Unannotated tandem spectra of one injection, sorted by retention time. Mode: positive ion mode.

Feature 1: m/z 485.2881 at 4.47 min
[197.1339, 0.45]; [199.1437, 0.46]
[221.1609, 0.44]; [225.1310, 0.57]
[283.1671, 0.41]; [357.2393, 0.47]
[365.2080, 0.48]; [469.2943, 0.50]
[483.2675, 1.00]; [485.2861, 0.73]

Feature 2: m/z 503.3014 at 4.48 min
[187.1493, 1.00]; [199.1132, 0.72]
[217.1307, 0.63]; [233.1502, 0.71]
[439.2913, 0.64]; [467.2840, 0.92]
[467.3166, 0.80]; [485.2883, 0.82]
[501.3210, 0.81]; [503.3039, 0.73]

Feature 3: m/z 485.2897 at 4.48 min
[187.1077, 0.30]; [191.1101, 0.25]
[217.1200, 0.25]; [253.1118, 0.28]
[422.2780, 0.38]; [423.2582, 0.25]
[469.2187, 0.28]; [483.2002, 0.28]
[483.2908, 0.35]; [485.2828, 1.00]

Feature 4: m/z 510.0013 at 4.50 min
[255.1682, 0.76]; [271.1800, 0.82]
[337.1172, 0.70]; [339.1553, 0.86]
[381.2397, 0.90]; [451.2412, 0.89]
[453.2583, 1.00]; [453.3199, 0.75]
[455.3140, 0.84]; [507.2992, 0.95]

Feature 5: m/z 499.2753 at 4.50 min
[185.1305, 0.65]; [189.1294, 0.57]
[199.1452, 0.70]; [229.1230, 0.50]
[337.2489, 1.00]; [387.2719, 0.49]
[455.2975, 0.48]; [465.3030, 0.72]
[483.3138, 0.49]; [497.2875, 0.51]

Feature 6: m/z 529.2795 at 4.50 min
[187.1144, 0.33]; [243.1034, 0.29]
[301.1500, 0.38]; [319.1549, 0.31]
[449.2105, 0.30]; [449.2708, 0.35]
[467.2776, 0.35]; [495.2332, 0.32]
[527.2465, 0.37]; [527.2956, 1.00]

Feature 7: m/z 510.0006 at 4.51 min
[175.1082, 0.90]; [181.1236, 1.00]
[239.1767, 1.00]; [295.2051, 0.92]
[453.2596, 0.93]; [454.2636, 1.00]
[454.3059, 0.87]; [507.2535, 0.89]
[507.3196, 0.92]; [508.3010, 0.91]

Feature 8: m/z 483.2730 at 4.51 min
[173.1305, 0.19]; [182.0933, 0.25]
[201.1608, 0.20]; [223.1468, 0.21]
[229.1988, 0.22]; [271.1808, 0.21]
[397.2665, 0.21]; [456.2962, 0.22]
[481.2581, 0.35]; [483.2677, 1.00]

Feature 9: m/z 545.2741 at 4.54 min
[229.1301, 0.36]; [257.1287, 1.00]
[327.1614, 0.39]; [435.2496, 0.43]
[463.2421, 0.48]; [464.2503, 0.54]
[509.2484, 0.67]; [527.2612, 0.41]
[543.2908, 0.73]; [543.3208, 0.82]

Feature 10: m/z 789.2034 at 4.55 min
[291.0900, 0.21]; [358.0589, 0.09]
[389.6716, 0.09]; [423.1914, 0.10]
[432.0920, 0.11]; [457.2973, 0.12]
[481.1129, 1.00]; [482.1162, 0.16]
[489.1700, 0.09]; [609.1334, 0.09]

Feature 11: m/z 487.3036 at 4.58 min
[201.1641, 0.40]; [215.1424, 0.52]
[217.1225, 0.55]; [295.1294, 0.36]
[299.2063, 0.50]; [317.2092, 0.55]
[377.2455, 0.43]; [441.2888, 0.38]
[485.2863, 0.69]; [487.3080, 1.00]

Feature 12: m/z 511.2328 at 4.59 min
[218.1164, 0.27]; [271.0594, 0.47]
[417.1702, 0.48]; [448.2051, 0.26]
[455.3257, 0.26]; [472.3003, 0.26]
[475.2333, 0.25]; [493.2228, 0.29]
[509.3064, 0.39]; [511.2322, 1.00]

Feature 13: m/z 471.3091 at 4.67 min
[199.1518, 0.15]; [213.1288, 0.19]
[225.1663, 0.14]; [229.0907, 0.17]
[237.1617, 0.24]; [427.2804, 0.13]
[455.3234, 0.16]; [469.2488, 0.14]
[469.2875, 0.37]; [471.3055, 1.00]

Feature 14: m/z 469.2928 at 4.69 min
[189.1308, 0.57]; [213.1339, 0.90]
[217.1268, 0.71]; [237.1617, 0.56]
[251.1438, 0.58]; [387.2766, 0.65]
[407.2854, 0.60]; [435.2794, 0.67]
[453.2942, 0.98]; [469.2959, 1.00]

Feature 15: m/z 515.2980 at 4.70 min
[187.1473, 0.64]; [201.1268, 0.45]
[203.1062, 0.42]; [203.1427, 0.39]
[215.1413, 0.39]; [233.1482, 0.35]
[259.1317, 0.37]; [469.2943, 0.35]
[499.3077, 1.00]; [515.2932, 0.52]

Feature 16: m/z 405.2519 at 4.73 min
[171.1174, 0.08]; [214.0932, 0.08]
[214.1205, 1.00]; [253.1594, 0.11]
[295.1713, 0.07]; [309.2191, 0.08]
[333.2197, 0.11]; [351.2350, 0.25]
[352.2343, 0.20]; [369.2409, 0.16]

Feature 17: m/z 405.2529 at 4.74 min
[169.1001, 0.11]; [197.1293, 0.10]
[214.1203, 1.00]; [215.1214, 0.13]
[276.1755, 0.14]; [333.2215, 0.19]
[340.2498, 0.11]; [351.2330, 0.33]
[352.2393, 0.10]; [369.2444, 0.26]

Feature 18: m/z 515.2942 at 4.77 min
[187.1497, 0.50]; [197.1356, 0.48]
[389.2783, 0.39]; [435.2869, 0.40]
[451.2848, 0.47]; [453.2565, 0.37]
[481.2911, 0.47]; [499.3047, 1.00]
[513.3135, 0.41]; [515.2911, 0.55]

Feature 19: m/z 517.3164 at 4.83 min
[191.1445, 0.94]; [201.1245, 0.58]
[213.1284, 0.59]; [229.1579, 0.52]
[313.1883, 0.48]; [453.2933, 0.56]
[481.2923, 1.00]; [499.3001, 0.69]
[515.3243, 0.52]; [517.3105, 0.99]

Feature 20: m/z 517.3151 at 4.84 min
[191.1447, 0.34]; [201.1305, 0.36]
[215.1442, 0.44]; [265.1476, 0.36]
[416.3282, 0.43]; [453.3024, 0.35]
[499.3042, 0.73]; [515.2906, 0.38]
[515.3380, 0.37]; [517.3123, 1.00]

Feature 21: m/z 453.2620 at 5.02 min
[185.0617, 0.31]; [185.0941, 1.00]
[197.0956, 0.27]; [199.1448, 0.33]
[201.1225, 0.46]; [211.0729, 0.32]
[225.1269, 0.28]; [267.1695, 0.30]
[332.1103, 0.25]; [387.2320, 0.39]

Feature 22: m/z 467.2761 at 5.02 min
[185.1321, 0.27]; [193.1207, 0.21]
[201.1643, 0.24]; [213.1599, 0.32]
[243.1368, 0.33]; [261.1400, 0.32]
[275.1689, 0.20]; [282.1496, 0.20]
[347.1631, 0.22]; [467.2731, 1.00]

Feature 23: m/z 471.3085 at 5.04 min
[183.1141, 0.57]; [187.1464, 0.45]
[189.1636, 0.56]; [205.1140, 0.51]
[223.1671, 0.50]; [261.1450, 1.00]
[358.2442, 0.67]; [413.3021, 0.61]
[455.3102, 0.80]; [457.2945, 0.54]

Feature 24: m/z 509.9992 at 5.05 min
[255.1702, 0.78]; [267.1767, 0.64]
[367.1980, 0.61]; [417.2873, 0.65]
[442.4783, 0.63]; [451.2409, 1.00]
[455.3169, 0.92]; [473.2916, 0.72]
[489.3253, 0.63]; [507.2561, 0.73]

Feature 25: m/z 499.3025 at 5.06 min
[173.1295, 0.32]; [185.1341, 0.52]
[203.1419, 0.39]; [213.1571, 0.42]
[217.1229, 0.42]; [231.1722, 0.31]
[455.2764, 0.30]; [483.3137, 0.34]
[497.2814, 1.00]; [497.3283, 0.31]

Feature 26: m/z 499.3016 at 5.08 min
[171.1127, 0.32]; [199.1469, 0.33]
[211.1153, 0.33]; [227.1038, 0.28]
[263.1377, 0.33]; [265.1630, 0.32]
[469.2956, 0.54]; [483.2914, 0.38]
[497.2837, 1.00]; [497.3121, 0.75]

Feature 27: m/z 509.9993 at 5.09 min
[173.1335, 0.57]; [183.1009, 1.00]
[189.0886, 0.63]; [191.1416, 0.61]
[321.0890, 0.64]; [323.2356, 0.48]
[351.2572, 0.85]; [407.2605, 0.50]
[431.2682, 0.88]; [451.1975, 0.53]

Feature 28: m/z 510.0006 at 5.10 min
[269.1979, 1.00]; [386.4735, 0.78]
[395.2517, 0.76]; [395.4886, 0.73]
[401.2188, 0.73]; [406.1704, 0.73]
[411.2944, 0.72]; [441.2570, 0.72]
[494.1841, 0.70]; [508.2714, 0.75]

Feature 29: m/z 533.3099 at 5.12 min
[217.1241, 0.56]; [219.1355, 0.70]
[387.2728, 0.48]; [423.2837, 0.73]
[433.2774, 0.67]; [451.2813, 1.00]
[467.2694, 0.45]; [469.2971, 0.46]
[531.3313, 0.44]; [533.3079, 0.81]

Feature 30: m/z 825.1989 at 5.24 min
[206.0944, 0.57]; [207.0680, 0.60]
[313.0360, 0.57]; [366.2418, 0.65]
[367.2827, 0.59]; [469.2722, 0.56]
[477.7470, 0.58]; [537.3221, 0.59]
[782.4005, 0.62]; [822.0067, 1.00]

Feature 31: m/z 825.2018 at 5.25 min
[199.1498, 0.66]; [363.2188, 0.64]
[452.3184, 0.58]; [457.6760, 0.68]
[481.3117, 0.57]; [595.2712, 0.58]
[639.2051, 0.62]; [693.8378, 0.59]
[822.0181, 0.83]; [823.0196, 1.00]

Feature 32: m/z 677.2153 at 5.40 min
[197.1272, 0.05]; [213.1635, 0.06]
[293.0877, 0.07]; [371.1981, 0.06]
[384.1408, 0.05]; [391.0513, 0.05]
[531.1599, 0.15]; [543.6130, 0.06]
[674.3346, 0.07]; [677.2128, 1.00]

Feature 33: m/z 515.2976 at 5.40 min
[205.1203, 0.29]; [217.1179, 0.23]
[313.2169, 0.27]; [339.8099, 0.23]
[361.2535, 0.26]; [435.2947, 0.34]
[439.2388, 0.23]; [497.2743, 0.27]
[513.3544, 1.00]; [515.2938, 0.56]

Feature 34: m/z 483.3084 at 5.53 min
[187.1437, 0.59]; [189.1295, 0.58]
[205.1552, 0.68]; [221.1546, 0.71]
[231.1428, 0.55]; [233.1476, 0.62]
[421.3108, 0.63]; [439.3184, 0.52]
[467.3185, 1.00]; [481.3024, 0.60]

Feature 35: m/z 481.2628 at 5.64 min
[217.1296, 0.10]; [217.2012, 0.11]
[255.1266, 0.12]; [255.1659, 0.18]
[366.2838, 0.13]; [381.3129, 0.27]
[383.2959, 1.00]; [384.3009, 0.26]
[401.3068, 0.17]; [441.2812, 0.14]

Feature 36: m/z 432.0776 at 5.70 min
[196.0690, 0.17]; [219.1435, 0.23]
[231.0969, 0.16]; [319.2137, 0.22]
[325.0060, 0.36]; [343.0167, 0.53]
[353.2474, 0.22]; [361.0223, 0.67]
[379.0363, 1.00]; [429.2687, 0.19]

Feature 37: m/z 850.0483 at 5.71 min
[355.0795, 0.17]; [356.0831, 0.04]
[561.1357, 0.17]; [562.1402, 0.05]
[807.9999, 1.00]; [809.0045, 0.22]
[809.9942, 0.04]

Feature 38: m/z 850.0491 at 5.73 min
[331.1296, 0.07]; [387.1920, 0.12]
[388.1993, 0.04]; [808.0009, 1.00]
[809.0062, 0.20]

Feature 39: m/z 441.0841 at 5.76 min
[285.1862, 0.29]; [324.9998, 0.69]
[349.0239, 0.20]; [361.0208, 0.94]
[362.0300, 0.23]; [379.0364, 1.00]
[380.0391, 0.20]; [381.0345, 0.22]
[423.2390, 0.25]; [439.2641, 0.23]

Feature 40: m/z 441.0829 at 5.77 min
[188.1518, 0.19]; [239.1775, 0.17]
[268.1580, 0.19]; [324.9991, 0.25]
[343.0140, 0.17]; [349.0262, 0.23]
[361.0244, 0.50]; [379.0329, 1.00]
[425.2621, 0.21]; [425.3278, 0.19]

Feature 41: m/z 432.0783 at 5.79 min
[249.1825, 0.13]; [255.1312, 0.16]
[271.1771, 0.13]; [325.0028, 0.38]
[343.0108, 0.58]; [361.0250, 0.76]
[362.0296, 0.14]; [379.0363, 1.00]
[379.2196, 0.16]; [380.0316, 0.27]

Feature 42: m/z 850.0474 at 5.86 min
[437.1960, 0.10]; [438.2064, 0.05]
[807.9987, 1.00]; [809.0012, 0.16]
[810.0117, 0.06]

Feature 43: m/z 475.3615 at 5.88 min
[233.1571, 0.23]; [237.1184, 0.18]
[261.2216, 0.17]; [279.2296, 0.37]
[295.1685, 0.23]; [335.2592, 1.00]
[427.3369, 0.17]; [438.3082, 0.25]
[473.2482, 0.21]; [473.3607, 0.23]

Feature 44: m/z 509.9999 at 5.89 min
[243.1658, 0.12]; [304.1121, 0.10]
[319.1876, 0.10]; [424.4745, 0.11]
[425.1580, 0.10]; [473.3368, 0.13]
[477.2654, 0.11]; [493.2887, 0.11]
[507.3071, 1.00]; [508.3130, 0.58]

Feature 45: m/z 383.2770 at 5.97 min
[179.0874, 0.11]; [184.0718, 0.15]
[189.0280, 0.19]; [191.0428, 0.11]
[222.0372, 0.13]; [226.9310, 0.15]
[235.0556, 0.12]; [241.2014, 0.11]
[334.1344, 0.18]; [383.2815, 1.00]

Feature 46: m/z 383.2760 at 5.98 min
[201.0923, 0.10]; [212.0739, 0.09]
[213.1628, 0.13]; [233.0624, 0.09]
[239.0996, 0.14]; [246.8791, 0.09]
[331.2265, 0.15]; [369.2012, 0.11]
[381.2579, 0.20]; [383.2759, 1.00]

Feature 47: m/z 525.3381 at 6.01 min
[185.0963, 0.08]; [223.1708, 0.10]
[227.1507, 0.10]; [229.0847, 0.09]
[285.1933, 0.09]; [304.1245, 0.08]
[314.1874, 0.08]; [509.3200, 0.08]
[523.3047, 0.22]; [525.3377, 1.00]

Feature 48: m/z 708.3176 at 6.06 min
[266.1909, 0.21]; [337.1033, 0.16]
[393.2597, 0.10]; [468.2358, 0.23]
[528.2552, 0.14]; [588.2748, 0.26]
[648.2921, 0.84]; [649.3029, 0.56]
[650.3084, 0.11]; [708.3166, 1.00]

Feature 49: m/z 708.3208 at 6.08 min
[367.2151, 0.28]; [381.1290, 0.71]
[381.2557, 0.19]; [382.1335, 0.42]
[457.2328, 0.15]; [528.2451, 0.19]
[588.2782, 0.45]; [648.2943, 0.96]
[649.3015, 0.40]; [708.3154, 1.00]

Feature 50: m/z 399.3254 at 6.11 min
[175.1203, 0.25]; [213.1595, 0.39]
[233.1566, 0.27]; [245.2278, 0.37]
[309.2602, 0.21]; [315.2331, 0.28]
[321.2558, 0.30]; [379.3106, 0.24]
[381.3132, 0.73]; [399.3224, 1.00]

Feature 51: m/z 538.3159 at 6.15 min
[191.1413, 0.15]; [218.0977, 0.13]
[265.1396, 0.11]; [277.1717, 0.13]
[305.1254, 0.11]; [337.2735, 1.00]
[338.2792, 0.40]; [361.1589, 0.13]
[483.2706, 0.14]; [536.3196, 0.12]

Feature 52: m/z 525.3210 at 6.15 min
[251.1757, 0.18]; [261.2216, 0.20]
[269.1889, 0.64]; [273.1472, 0.18]
[409.3366, 0.27]; [427.3492, 0.64]
[467.3114, 0.33]; [495.2698, 0.25]
[523.3032, 1.00]; [525.3133, 0.52]

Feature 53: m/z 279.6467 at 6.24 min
[166.0627, 0.09]; [181.0265, 0.38]
[184.0744, 0.58]; [192.9739, 0.08]
[195.0763, 0.08]; [210.9581, 0.08]
[233.1299, 0.11]; [240.0993, 1.00]
[241.0931, 0.11]; [258.0417, 0.09]

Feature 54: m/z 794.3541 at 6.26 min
[352.2247, 0.20]; [361.1219, 0.12]
[614.3106, 0.11]; [674.3206, 0.21]
[682.2597, 0.14]; [734.3425, 0.35]
[735.3253, 0.19]; [740.2614, 0.11]
[764.4308, 0.11]; [794.3583, 1.00]

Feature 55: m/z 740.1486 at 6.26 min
[209.0745, 0.79]; [275.2030, 0.84]
[311.1986, 0.80]; [407.2149, 0.86]
[501.3020, 0.91]; [554.2474, 0.82]
[595.4162, 0.92]; [737.4007, 0.90]
[738.3768, 1.00]; [738.4899, 0.93]

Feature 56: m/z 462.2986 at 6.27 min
[182.0602, 0.86]; [191.1083, 0.33]
[197.1238, 0.28]; [211.1458, 0.32]
[227.1856, 0.34]; [281.2285, 0.30]
[287.2020, 0.47]; [313.2179, 0.34]
[337.2773, 1.00]; [408.2391, 0.31]

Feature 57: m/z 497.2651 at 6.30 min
[335.2545, 0.09]; [337.2750, 0.22]
[439.2252, 0.16]; [455.1833, 0.16]
[457.2326, 1.00]; [458.2287, 0.08]
[473.1945, 0.50]; [474.2040, 0.16]
[483.3152, 0.10]; [495.3123, 0.12]

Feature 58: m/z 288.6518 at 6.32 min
[184.0786, 0.70]; [191.0392, 0.54]
[214.9367, 0.48]; [224.1000, 0.42]
[237.9973, 0.58]; [240.0988, 1.00]
[249.1868, 0.91]; [254.9921, 0.75]
[255.9986, 0.69]; [272.2526, 0.38]

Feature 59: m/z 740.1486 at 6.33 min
[243.1360, 0.50]; [280.1464, 1.00]
[289.1541, 0.45]; [297.0568, 0.24]
[337.2023, 0.41]; [455.1854, 0.25]
[473.2063, 0.23]; [495.2174, 0.21]
[737.4293, 0.24]; [737.4973, 0.22]

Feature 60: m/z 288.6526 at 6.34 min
[184.0699, 0.31]; [229.1286, 0.20]
[237.9918, 0.24]; [240.1011, 0.38]
[241.1055, 0.19]; [242.1067, 0.23]
[249.1865, 1.00]; [254.9946, 0.35]
[270.9617, 0.21]; [274.0129, 0.31]

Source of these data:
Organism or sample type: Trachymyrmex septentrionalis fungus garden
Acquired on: maXis
Material: fungus garden
Extract: dichloromethane/methanol
Method: C18 reversed phase, ESI, maXis Q-TOF
Data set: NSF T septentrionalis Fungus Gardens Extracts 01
